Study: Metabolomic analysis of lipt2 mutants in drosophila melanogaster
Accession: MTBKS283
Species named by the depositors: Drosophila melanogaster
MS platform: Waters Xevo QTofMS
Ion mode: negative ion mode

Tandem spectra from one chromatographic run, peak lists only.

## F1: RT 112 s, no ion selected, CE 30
| m/z | rel. int. |
|---|---|
| 59.016 | 100 |
| 69.835 | 20 |
| 78.958 | 40 |
| 102.947 | 40 |
| 112.987 | 30 |
| 118.917 | 40 |
| 119.972 | 20 |
| 127.006 | 20 |
| 128.034 | 40 |
| 141.015 | 20 |
| 142.953 | 20 |
| 156.997 | 40 |
| 173.013 | 40 |
| 188.993 | 20 |
| 202.997 | 20 |
| 217.004 | 50 |
| 219.000 | 20 |
| 258.917 | 20 |

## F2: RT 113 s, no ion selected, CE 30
| m/z | rel. int. |
|---|---|
| 59.016 | 100 |
| 78.958 | 83 |
| 96.970 | 33 |
| 102.960 | 17 |
| 108.461 | 8 |
| 111.526 | 8 |
| 112.331 | 8 |
| 112.580 | 8 |
| 116.981 | 17 |
| 118.922 | 17 |
| 128.035 | 33 |
| 141.007 | 25 |
| 156.979 | 17 |
| 173.013 | 33 |
| 177.056 | 17 |
| 179.047 | 17 |
| 361.967 | 17 |
| 583.765 | 17 |

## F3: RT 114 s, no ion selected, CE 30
| m/z | rel. int. |
|---|---|
| 59.010 | 100 |
| 78.960 | 83 |
| 96.972 | 50 |
| 116.970 | 33 |
| 118.919 | 67 |
| 128.044 | 33 |
| 156.983 | 50 |
| 158.999 | 33 |
| 170.533 | 17 |
| 170.607 | 17 |
| 173.008 | 67 |
| 175.242 | 17 |
| 175.738 | 17 |
| 177.566 | 17 |
| 177.761 | 17 |
| 181.448 | 17 |
| 217.002 | 100 |
| 312.879 | 33 |

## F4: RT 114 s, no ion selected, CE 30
| m/z | rel. int. |
|---|---|
| 59.015 | 100 |
| 78.963 | 89 |
| 102.960 | 22 |
| 112.992 | 56 |
| 139.682 | 11 |
| 142.976 | 22 |
| 151.288 | 11 |
| 154.455 | 11 |
| 156.980 | 76 |
| 158.523 | 11 |
| 158.675 | 11 |
| 160.590 | 11 |
| 166.516 | 11 |
| 170.565 | 11 |
| 174.994 | 78 |
| 175.503 | 11 |
| 177.073 | 22 |
| 217.005 | 89 |

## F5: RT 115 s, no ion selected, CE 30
| m/z | rel. int. |
|---|---|
| 59.014 | 100 |
| 78.963 | 25 |
| 86.068 | 25 |
| 96.974 | 25 |
| 112.994 | 38 |
| 115.198 | 12 |
| 118.919 | 50 |
| 122.016 | 25 |
| 127.001 | 38 |
| 128.034 | 38 |
| 141.008 | 25 |
| 142.980 | 25 |
| 170.837 | 38 |
| 173.011 | 38 |
| 174.999 | 50 |
| 202.968 | 38 |
| 217.011 | 88 |
| 364.868 | 25 |

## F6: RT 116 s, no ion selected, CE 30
| m/z | rel. int. |
|---|---|
| 59.014 | 100 |
| 78.958 | 33 |
| 92.930 | 11 |
| 112.986 | 22 |
| 118.917 | 17 |
| 127.010 | 11 |
| 141.996 | 11 |
| 144.096 | 11 |
| 156.980 | 28 |
| 157.456 | 6 |
| 159.003 | 11 |
| 160.742 | 6 |
| 162.718 | 6 |
| 166.484 | 6 |
| 178.980 | 11 |
| 190.973 | 11 |
| 216.996 | 17 |
| 252.031 | 11 |

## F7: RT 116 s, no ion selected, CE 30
| m/z | rel. int. |
|---|---|
| 59.012 | 100 |
| 78.960 | 36 |
| 96.964 | 18 |
| 102.972 | 18 |
| 110.931 | 18 |
| 112.984 | 18 |
| 118.915 | 36 |
| 132.224 | 9 |
| 135.370 | 9 |
| 136.516 | 9 |
| 144.953 | 18 |
| 156.979 | 27 |
| 160.915 | 18 |
| 173.009 | 18 |
| 174.991 | 18 |
| 188.980 | 18 |
| 217.008 | 27 |
| 219.365 | 18 |

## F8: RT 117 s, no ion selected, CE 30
| m/z | rel. int. |
|---|---|
| 59.012 | 100 |
| 59.034 | 38 |
| 78.963 | 25 |
| 102.963 | 25 |
| 104.948 | 25 |
| 118.211 | 12 |
| 130.720 | 12 |
| 134.634 | 12 |
| 137.024 | 25 |
| 141.012 | 25 |
| 146.051 | 25 |
| 156.981 | 50 |
| 173.009 | 25 |
| 174.996 | 50 |
| 188.980 | 25 |
| 202.993 | 38 |
| 217.002 | 100 |
| 310.166 | 25 |

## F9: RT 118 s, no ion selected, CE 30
| m/z | rel. int. |
|---|---|
| 59.014 | 100 |
| 78.960 | 19 |
| 96.989 | 12 |
| 102.957 | 21 |
| 112.990 | 25 |
| 118.926 | 12 |
| 124.999 | 12 |
| 128.074 | 12 |
| 130.968 | 19 |
| 131.014 | 12 |
| 132.947 | 12 |
| 141.027 | 12 |
| 156.980 | 56 |
| 173.013 | 19 |
| 174.987 | 19 |
| 202.979 | 19 |
| 217.006 | 12 |
| 685.974 | 12 |

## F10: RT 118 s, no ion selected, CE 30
| m/z | rel. int. |
|---|---|
| 59.015 | 100 |
| 71.018 | 12 |
| 99.004 | 12 |
| 102.960 | 12 |
| 104.950 | 12 |
| 112.987 | 25 |
| 118.919 | 12 |
| 141.012 | 12 |
| 151.788 | 6 |
| 156.981 | 31 |
| 158.257 | 12 |
| 158.999 | 12 |
| 170.822 | 12 |
| 173.005 | 25 |
| 188.963 | 12 |
| 202.984 | 31 |
| 217.007 | 44 |
| 775.366 | 12 |

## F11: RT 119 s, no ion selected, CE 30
| m/z | rel. int. |
|---|---|
| 59.016 | 100 |
| 78.961 | 30 |
| 96.967 | 40 |
| 102.952 | 30 |
| 104.949 | 30 |
| 112.982 | 50 |
| 118.912 | 20 |
| 127.002 | 30 |
| 141.016 | 40 |
| 146.968 | 20 |
| 156.985 | 50 |
| 158.995 | 20 |
| 174.991 | 20 |
| 180.947 | 30 |
| 182.959 | 20 |
| 216.998 | 70 |
| 219.977 | 20 |
| 300.900 | 20 |

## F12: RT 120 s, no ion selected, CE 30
| m/z | rel. int. |
|---|---|
| 59.013 | 100 |
| 59.035 | 29 |
| 78.957 | 100 |
| 96.964 | 57 |
| 112.987 | 57 |
| 118.922 | 86 |
| 120.977 | 29 |
| 128.324 | 14 |
| 132.980 | 29 |
| 142.965 | 29 |
| 159.031 | 29 |
| 173.016 | 57 |
| 174.949 | 29 |
| 202.979 | 29 |
| 217.013 | 43 |
| 231.989 | 29 |
| 376.100 | 29 |
| 414.061 | 29 |
